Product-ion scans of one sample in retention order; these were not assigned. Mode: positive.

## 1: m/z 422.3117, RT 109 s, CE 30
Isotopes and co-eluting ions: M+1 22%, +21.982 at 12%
59.061 | 64; 66.075 | 60; 66.950 | 65; 69.071 | 65; 81.070 | 100; 92.101 | 92; 92.106 | 91; 95.086 | 96; 134.866 | 77; 179.896 | 67; 229.143 | 92; 313.272 | 81

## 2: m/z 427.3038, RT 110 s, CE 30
58.034 | 20; 58.053 | 20; 59.061 | 78; 60.908 | 29; 73.954 | 29; 92.101 | 40; 92.106 | 27; 370.377 | 29; 379.985 | 29; 427.303 | 100

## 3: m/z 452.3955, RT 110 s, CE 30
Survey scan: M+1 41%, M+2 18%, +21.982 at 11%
89.060 | 100; 131.885 | 54; 197.824 | 57; 262.063 | 53; 280.300 | 87

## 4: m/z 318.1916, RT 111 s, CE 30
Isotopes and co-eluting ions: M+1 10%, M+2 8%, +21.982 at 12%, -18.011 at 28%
62.985 | 80; 96.997 | 95; 101.102 | 92; 140.175 | 100; 160.061 | 91; 244.002 | 92

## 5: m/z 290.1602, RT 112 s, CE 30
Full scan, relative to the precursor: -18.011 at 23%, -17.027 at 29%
55.925 | 52; 87.114 | 48; 92.105 | 100; 169.087 | 54; 219.948 | 60; 238.250 | 54

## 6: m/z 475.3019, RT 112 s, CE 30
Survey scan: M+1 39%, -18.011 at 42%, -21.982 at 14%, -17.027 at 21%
50.978 | 11; 59.059 | 13; 59.061 | 100; 92.102 | 31; 117.903 | 15; 325.381 | 15; 327.041 | 13; 341.381 | 17; 357.383 | 14; 400.191 | 15

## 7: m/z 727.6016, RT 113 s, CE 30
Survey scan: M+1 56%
59.061 | 100; 91.928 | 3; 92.104 | 7; 185.068 | 3; 298.151 | 3; 639.045 | 3; 648.858 | 3

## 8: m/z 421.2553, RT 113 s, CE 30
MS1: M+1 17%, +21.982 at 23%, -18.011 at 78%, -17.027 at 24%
59.061 | 100; 92.102 | 14; 275.190 | 13; 280.243 | 12

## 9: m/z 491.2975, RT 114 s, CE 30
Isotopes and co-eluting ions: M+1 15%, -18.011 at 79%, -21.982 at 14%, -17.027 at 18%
59.061 | 100; 67.919 | 8; 96.900 | 8; 263.918 | 9; 310.189 | 10

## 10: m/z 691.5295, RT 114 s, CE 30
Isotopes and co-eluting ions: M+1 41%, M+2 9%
54.004 | 1; 54.076 | 1; 59.061 | 4; 92.105 | 3; 181.805 | 2; 205.130 | 2; 231.762 | 2; 379.263 | 2; 424.263 | 2; 453.300 | 6; 525.842 | 2; 691.530 | 100

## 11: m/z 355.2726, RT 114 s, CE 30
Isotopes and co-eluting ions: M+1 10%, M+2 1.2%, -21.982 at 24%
73.887 | 5; 92.103 | 7; 95.086 | 7; 103.077 | 6; 119.086 | 6; 128.053 | 6; 128.946 | 5; 143.187 | 5; 279.814 | 6; 301.343 | 7; 340.942 | 6; 355.272 | 100

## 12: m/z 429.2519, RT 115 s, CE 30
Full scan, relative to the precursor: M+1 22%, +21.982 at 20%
59.061 | 91; 111.840 | 15; 119.882 | 15; 149.068 | 19; 295.194 | 26; 313.203 | 100; 331.215 | 22

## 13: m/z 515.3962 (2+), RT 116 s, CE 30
76.150 | 2; 81.071 | 3; 85.102 | 5; 92.102 | 9; 112.028 | 9; 145.017 | 3; 149.012 | 4; 223.049 | 6; 231.143 | 36; 246.427 | 3; 266.892 | 3; 313.206 | 15; 331.216 | 4; 350.258 | 100; 350.759 | 6; 387.242 | 14; 822.941 | 3

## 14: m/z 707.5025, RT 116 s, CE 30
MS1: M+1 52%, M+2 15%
59.061 | 100; 66.022 | 54; 241.176 | 65; 313.880 | 72

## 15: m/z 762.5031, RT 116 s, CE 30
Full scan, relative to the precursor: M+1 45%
92.101 | 27; 187.921 | 17; 201.870 | 14; 295.199 | 20; 313.206 | 100; 331.216 | 55; 369.228 | 26; 394.027 | 18; 432.227 | 86; 650.273 | 19

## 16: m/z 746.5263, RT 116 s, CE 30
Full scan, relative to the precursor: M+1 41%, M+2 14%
59.061 | 30; 92.103 | 30; 98.128 | 12; 178.020 | 100; 196.030 | 14; 345.800 | 14; 352.363 | 14; 416.247 | 27; 715.709 | 17

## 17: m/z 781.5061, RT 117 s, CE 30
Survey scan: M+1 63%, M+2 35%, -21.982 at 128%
59.061 | 38; 92.102 | 92; 213.001 | 100; 353.179 | 37; 358.368 | 42; 441.020 | 43; 451.230 | 96; 692.548 | 38

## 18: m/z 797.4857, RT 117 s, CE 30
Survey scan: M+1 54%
69.878 | 18; 240.923 | 21; 314.776 | 28; 467.208 | 100

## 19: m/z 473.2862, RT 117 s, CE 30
59.061 | 100; 85.932 | 14; 92.103 | 31; 134.820 | 14; 142.948 | 72; 175.045 | 73; 176.876 | 12; 183.011 | 12; 192.914 | 14; 295.123 | 13; 351.231 | 12; 411.701 | 15; 413.276 | 27

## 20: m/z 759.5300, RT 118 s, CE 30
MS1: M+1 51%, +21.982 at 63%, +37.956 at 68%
59.061 | 47; 150.168 | 34; 169.922 | 30; 237.115 | 36; 255.181 | 31; 260.209 | 43; 295.195 | 36; 313.205 | 100; 391.692 | 34; 429.253 | 43

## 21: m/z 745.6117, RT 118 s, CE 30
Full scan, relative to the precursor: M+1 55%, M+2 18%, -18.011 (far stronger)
56.943 | 15; 59.061 | 100; 83.962 | 14; 92.103 | 25; 139.956 | 15; 240.959 | 15; 620.064 | 17

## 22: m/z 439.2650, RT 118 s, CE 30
59.061 | 100; 69.452 | 10; 91.519 | 11; 100.319 | 10; 144.910 | 12; 255.432 | 12; 288.618 | 13

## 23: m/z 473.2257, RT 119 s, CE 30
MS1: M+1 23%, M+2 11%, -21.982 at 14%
59.061 | 100; 142.948 | 94; 169.144 | 9; 175.045 | 39; 192.863 | 12; 413.274 | 15

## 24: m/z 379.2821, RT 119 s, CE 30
59.061 | 100; 83.924 | 58; 88.021 | 46; 92.105 | 74; 176.917 | 46; 217.917 | 46; 220.009 | 43; 235.966 | 48; 379.280 | 81

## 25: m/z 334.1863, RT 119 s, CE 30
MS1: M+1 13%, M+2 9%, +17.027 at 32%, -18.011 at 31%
92.101 | 100; 92.906 | 60; 123.891 | 49; 233.113 | 61

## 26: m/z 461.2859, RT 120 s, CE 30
59.061 | 100; 67.921 | 9; 86.026 | 9; 352.050 | 9

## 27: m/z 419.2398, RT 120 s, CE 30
59.061 | 100; 70.027 | 9; 92.103 | 10; 104.932 | 12; 135.081 | 25; 169.037 | 11; 189.005 | 10; 209.117 | 13; 241.141 | 12

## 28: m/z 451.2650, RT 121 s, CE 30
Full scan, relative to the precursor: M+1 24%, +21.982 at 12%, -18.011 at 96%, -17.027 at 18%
59.061 | 100; 63.921 | 16; 92.100 | 22; 92.105 | 31; 139.127 | 19; 177.782 | 18; 231.212 | 18; 274.266 | 16; 416.798 | 19; 423.735 | 20

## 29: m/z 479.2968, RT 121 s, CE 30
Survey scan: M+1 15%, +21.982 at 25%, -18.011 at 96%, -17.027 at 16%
57.013 | 9; 59.061 | 100; 67.008 | 9; 77.091 | 9; 83.934 | 9; 92.101 | 11; 202.790 | 13; 320.975 | 11; 410.109 | 12

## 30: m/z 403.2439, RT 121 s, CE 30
53.722 | 9; 58.097 | 11; 59.061 | 100; 61.613 | 11; 85.820 | 10; 87.832 | 10; 140.641 | 10; 178.261 | 11; 237.812 | 12

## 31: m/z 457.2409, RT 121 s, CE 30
59.061 | 100; 92.099 | 16; 92.104 | 33; 104.979 | 16; 142.001 | 16; 142.905 | 14; 328.660 | 19

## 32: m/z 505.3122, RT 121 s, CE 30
55.899 | 13; 59.061 | 100; 79.046 | 12; 124.133 | 15; 141.947 | 13; 456.253 | 15; 472.982 | 15

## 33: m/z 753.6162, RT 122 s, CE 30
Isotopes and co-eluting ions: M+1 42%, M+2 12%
58.891 | 12; 59.061 | 100; 92.101 | 24; 117.872 | 16; 174.138 | 15; 175.928 | 14; 213.956 | 16; 349.421 | 16; 642.541 | 18

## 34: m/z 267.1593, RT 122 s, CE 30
92.101 | 69; 95.086 | 44; 98.985 | 100; 109.102 | 71; 144.118 | 39; 234.800 | 34; 267.156 | 53

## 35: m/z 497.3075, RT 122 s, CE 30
59.061 | 100; 61.010 | 9; 78.979 | 10; 136.071 | 9; 198.176 | 10; 300.371 | 11; 352.199 | 12

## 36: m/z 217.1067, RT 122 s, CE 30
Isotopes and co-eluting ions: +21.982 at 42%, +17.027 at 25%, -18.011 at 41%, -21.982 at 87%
92.102 | 14; 108.956 | 12; 111.045 | 33; 155.071 | 47; 173.081 | 33; 217.106 | 100

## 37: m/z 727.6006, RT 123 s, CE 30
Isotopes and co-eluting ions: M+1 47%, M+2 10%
59.061 | 100

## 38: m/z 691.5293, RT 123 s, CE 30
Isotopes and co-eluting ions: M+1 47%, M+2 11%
57.952 | 2; 59.061 | 5; 92.104 | 2; 101.017 | 2; 271.281 | 3; 298.297 | 3; 330.931 | 3; 381.152 | 2; 453.301 | 5; 691.531 | 100

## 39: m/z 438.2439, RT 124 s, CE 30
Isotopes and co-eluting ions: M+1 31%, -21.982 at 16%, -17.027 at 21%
52.990 | 15; 59.917 | 13; 64.023 | 18; 79.920 | 15; 107.967 | 100; 180.193 | 17; 269.009 | 15; 382.466 | 19

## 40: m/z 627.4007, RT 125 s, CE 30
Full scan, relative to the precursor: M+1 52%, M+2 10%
51.920 | 4; 59.061 | 100; 199.925 | 5; 320.288 | 6

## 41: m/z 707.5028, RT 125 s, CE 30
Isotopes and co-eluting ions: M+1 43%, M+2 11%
111.967 | 82; 166.178 | 84; 210.943 | 81; 235.265 | 92; 491.831 | 100; 578.595 | 97; 685.989 | 96

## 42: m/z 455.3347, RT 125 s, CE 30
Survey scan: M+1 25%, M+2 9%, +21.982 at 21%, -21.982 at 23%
59.061 | 88; 92.102 | 13; 109.940 | 8; 143.054 | 8; 301.005 | 8; 455.334 | 100

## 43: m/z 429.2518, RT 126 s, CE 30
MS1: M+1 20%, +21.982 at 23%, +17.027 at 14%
59.061 | 100; 61.959 | 12; 92.101 | 22; 92.106 | 22; 115.074 | 12; 132.048 | 13; 254.714 | 17; 313.206 | 54; 331.215 | 16; 337.335 | 15

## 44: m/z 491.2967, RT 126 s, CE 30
59.061 | 100; 67.077 | 8; 136.843 | 8; 401.724 | 9

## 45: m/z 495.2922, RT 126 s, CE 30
59.061 | 100; 227.014 | 11; 274.008 | 12; 381.026 | 12

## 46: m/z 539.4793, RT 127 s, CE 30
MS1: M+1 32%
59.061 | 100; 60.819 | 9; 71.728 | 8; 92.103 | 24; 268.787 | 11

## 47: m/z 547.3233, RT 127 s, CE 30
59.061 | 100; 88.113 | 19; 92.103 | 36; 176.138 | 12

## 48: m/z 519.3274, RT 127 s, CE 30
59.061 | 100; 73.007 | 6; 92.103 | 18; 97.964 | 7; 127.891 | 7; 158.816 | 8; 196.101 | 10; 413.703 | 10

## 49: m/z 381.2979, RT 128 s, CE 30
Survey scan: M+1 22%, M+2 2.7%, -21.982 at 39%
50.986 | 11; 59.061 | 19; 92.104 | 15; 149.862 | 11; 262.777 | 10; 381.296 | 100

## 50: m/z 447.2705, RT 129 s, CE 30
59.061 | 100; 92.101 | 21; 92.106 | 13; 298.744 | 11

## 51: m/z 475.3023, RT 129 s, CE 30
59.061 | 100; 81.014 | 7; 92.103 | 22; 95.012 | 8

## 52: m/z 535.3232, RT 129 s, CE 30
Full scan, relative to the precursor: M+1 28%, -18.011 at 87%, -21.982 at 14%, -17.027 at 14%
59.061 | 100; 143.168 | 11; 150.095 | 12; 167.998 | 11; 203.034 | 11; 299.815 | 15; 336.682 | 12; 517.685 | 14

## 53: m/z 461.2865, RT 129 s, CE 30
59.061 | 100; 63.788 | 8; 67.652 | 8; 72.599 | 9; 92.103 | 36; 164.876 | 11

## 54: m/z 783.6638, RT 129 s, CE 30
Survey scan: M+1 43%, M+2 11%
59.061 | 100; 92.101 | 4

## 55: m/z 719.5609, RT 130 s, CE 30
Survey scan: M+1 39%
59.061 | 17; 92.103 | 57; 231.096 | 17; 245.951 | 14; 263.089 | 17; 410.760 | 18; 719.563 | 100

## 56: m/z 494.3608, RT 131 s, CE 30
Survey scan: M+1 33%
59.061 | 14; 78.036 | 6; 92.103 | 18; 115.000 | 7; 115.008 | 7; 149.019 | 6; 322.347 | 100; 340.359 | 34; 476.346 | 9; 494.361 | 10

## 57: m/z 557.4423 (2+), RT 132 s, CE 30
77.852 | 5; 92.100 | 10; 95.086 | 5; 97.461 | 5; 112.029 | 25; 112.906 | 5; 147.382 | 5; 160.277 | 5; 198.612 | 5; 223.049 | 14; 245.159 | 31; 341.235 | 13; 378.289 | 100; 378.791 | 11; 415.274 | 11; 427.750 | 5; 553.610 | 7; 786.215 | 6

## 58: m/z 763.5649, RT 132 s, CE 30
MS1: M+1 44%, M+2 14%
59.061 | 85; 64.021 | 64; 92.100 | 76; 92.105 | 94; 101.874 | 78; 261.918 | 79; 316.149 | 100; 441.850 | 82; 540.227 | 96; 761.382 | 96

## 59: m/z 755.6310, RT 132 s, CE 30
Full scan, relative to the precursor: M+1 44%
59.061 | 100; 92.103 | 24; 225.100 | 10; 545.480 | 11

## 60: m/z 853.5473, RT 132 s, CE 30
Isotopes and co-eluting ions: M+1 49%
68.931 | 23; 75.878 | 23; 92.102 | 100; 261.938 | 30; 269.240 | 25; 495.237 | 67

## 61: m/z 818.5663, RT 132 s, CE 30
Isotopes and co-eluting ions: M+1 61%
65.016 | 20; 92.103 | 48; 106.868 | 22; 201.918 | 23; 275.802 | 25; 341.237 | 100; 460.257 | 45; 472.014 | 29; 611.978 | 22

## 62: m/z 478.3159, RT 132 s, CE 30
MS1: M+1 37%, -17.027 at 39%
59.061 | 39; 68.966 | 12; 76.086 | 13; 84.039 | 13; 92.104 | 42; 135.081 | 41; 170.997 | 15; 197.179 | 15; 209.118 | 100; 251.165 | 15; 361.024 | 17

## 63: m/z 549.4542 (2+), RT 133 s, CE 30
85.338 | 34; 214.024 | 39; 399.294 | 100; 513.898 | 38

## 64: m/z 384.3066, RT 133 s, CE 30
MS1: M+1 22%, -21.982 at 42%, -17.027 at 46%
88.113 | 71; 92.101 | 91; 227.232 | 66; 384.305 | 100

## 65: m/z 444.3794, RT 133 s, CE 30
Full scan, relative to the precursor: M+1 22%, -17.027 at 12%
50.782 | 12; 59.061 | 100; 88.113 | 19; 96.589 | 14; 124.780 | 14; 159.221 | 15; 301.435 | 15

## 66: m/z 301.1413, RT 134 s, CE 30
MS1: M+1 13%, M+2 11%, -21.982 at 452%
92.101 | 87; 92.106 | 80; 254.800 | 71; 301.141 | 100

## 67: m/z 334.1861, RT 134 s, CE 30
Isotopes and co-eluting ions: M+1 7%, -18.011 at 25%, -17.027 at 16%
52.893 | 42; 92.103 | 77; 97.065 | 100; 97.872 | 55

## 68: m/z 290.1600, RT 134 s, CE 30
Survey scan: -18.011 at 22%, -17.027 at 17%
83.031 | 28; 83.880 | 27; 90.114 | 30; 98.905 | 30; 169.086 | 100

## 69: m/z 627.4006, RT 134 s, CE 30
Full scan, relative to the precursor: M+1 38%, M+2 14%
59.061 | 100; 344.372 | 5; 468.759 | 5; 538.120 | 5

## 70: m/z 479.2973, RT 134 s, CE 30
59.061 | 100; 92.103 | 24; 140.101 | 10; 319.996 | 11; 401.319 | 15

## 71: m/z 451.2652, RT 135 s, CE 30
54.494 | 13; 59.061 | 100; 66.685 | 10; 69.143 | 12; 77.569 | 13; 92.104 | 27; 92.512 | 12; 319.686 | 13

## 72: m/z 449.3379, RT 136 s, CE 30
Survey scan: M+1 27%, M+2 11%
59.061 | 100; 79.085 | 3; 84.959 | 3; 92.103 | 6

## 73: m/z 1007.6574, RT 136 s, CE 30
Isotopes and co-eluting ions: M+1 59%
92.101 | 100; 92.106 | 83; 168.841 | 42; 222.891 | 40; 227.993 | 45; 290.031 | 43; 331.800 | 44; 587.133 | 48

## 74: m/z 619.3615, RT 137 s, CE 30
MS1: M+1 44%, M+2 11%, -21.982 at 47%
56.000 | 6; 59.061 | 20; 92.101 | 8; 294.116 | 7; 318.352 | 7; 332.384 | 7; 415.742 | 7; 533.253 | 7; 619.360 | 100

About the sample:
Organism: Homo sapiens
Mass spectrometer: Thermo Q Exactive Orbitrap
Extract: methanol
Material: melanoma cells
Method: positive ion mode, C18 reversed phase
Strain: A375
Sample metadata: chromatography: Reversed phase; Phenomenex Kinetex C18 (30 x 2.1mm,1.7 um)
Dataset: Ranolazine induced metabolic rewiring improves melanoma responses to targeted therapy and immunotherapy - lipidomics
Repository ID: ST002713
